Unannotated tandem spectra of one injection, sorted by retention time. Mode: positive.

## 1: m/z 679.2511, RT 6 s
337.1042  54
338.1084  11
365.1360  100
366.1393  24
391.0845  3

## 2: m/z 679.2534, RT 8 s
337.1049  54
338.1081  11
365.1360  100
366.1373  29
367.1470  3

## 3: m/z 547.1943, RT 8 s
233.0773  14
337.1047  100
338.1081  22

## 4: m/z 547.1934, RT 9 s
233.0772  14
337.1042  100
338.1071  19

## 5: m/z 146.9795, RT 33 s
77.0399  25
95.0487  33
105.0353  100
106.0354  5

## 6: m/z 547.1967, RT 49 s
233.0789  14
337.1043  100
338.1082  18

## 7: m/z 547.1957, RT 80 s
233.0781  13
337.1051  100
338.1068  19

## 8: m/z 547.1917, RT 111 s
233.0781  16
234.0807  3
337.1040  100
338.1090  19
339.1087  3

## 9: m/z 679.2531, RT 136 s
337.1049  57
338.1060  10
365.1364  100
366.1394  24
367.1437  3

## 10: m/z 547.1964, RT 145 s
233.0786  16
337.1050  100
338.1102  20

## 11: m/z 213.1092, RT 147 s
77.0391  5
84.9596  4
95.0495  17
105.0336  100
106.0381  12
149.0588  30
150.0608  8

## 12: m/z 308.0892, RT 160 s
96.0681  17
120.0443  39
123.0785  54
124.0864  100
136.0394  29
148.0509  50
184.0059  42
186.0321  16
204.0428  65
241.1074  52

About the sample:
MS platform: maXis
Method: C18 RP-UPLC maXis Impact positive mode
Run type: blank
Tags: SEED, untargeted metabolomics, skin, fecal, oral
